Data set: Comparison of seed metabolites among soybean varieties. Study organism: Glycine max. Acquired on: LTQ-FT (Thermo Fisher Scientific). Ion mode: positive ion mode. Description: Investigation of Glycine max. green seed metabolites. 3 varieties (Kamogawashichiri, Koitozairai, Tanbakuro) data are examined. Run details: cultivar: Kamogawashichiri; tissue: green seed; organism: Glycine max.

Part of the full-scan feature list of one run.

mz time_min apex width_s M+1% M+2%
579.135 23.30 2.0e4 12 56 -
596.161 23.30 2.0e4 10 - -
521.129 23.30 1.9e4 8 - -
403.087 23.34 1.1e4 10 - -
624.307 23.37 4.1e4 8 52 -
1247.612 23.37 3.1e4 8 74 -
900.178 23.37 2.4e4 10 46 -
900.978 23.37 2.1e4 10 - -
1125.473 23.37 1.8e4 10 - -
784.753 23.40 1.4e5 16 16 -
785.154 23.40 1.0e5 11 - -
784.553 23.40 9.2e4 14 26 -
1110.966 23.40 7.8e4 8 71 -
889.176 23.40 7.1e4 8 - -
888.975 23.40 5.1e4 10 - -
784.352 23.40 5.0e4 14 - -
980.189 23.40 4.9e4 11 - -
1110.717 23.40 4.9e4 12 151 -
889.574 23.40 4.2e4 8 - -
889.376 23.40 3.6e4 12 - -
888.774 23.40 3.2e4 8 - -
900.581 23.40 3.0e4 10 - -
900.379 23.40 2.5e4 10 37 -
773.107 23.40 2.5e4 13 - -
773.373 23.40 2.3e4 16 97 -
900.779 23.40 2.2e4 10 - -
773.573 23.40 2.0e4 13 - -
784.711 23.40 1.9e4 16 - -
1110.467 23.40 1.8e4 9 - -
784.735 23.40 1.8e4 20 - -
539.620 23.40 1.8e4 15 - -
980.725 23.40 1.4e4 11 - -
980.411 23.40 1.3e4 9 79 -
359.755 23.40 1.2e4 20 - -
784.511 23.40 1.2e4 14 - -
1125.973 23.40 1.2e4 10 - -
772.976 23.40 1.2e4 9 221 -
1110.878 23.40 1.2e4 6 - -
269.813 23.40 1.1e4 18 - -
784.311 23.40 1.1e4 9 74 -
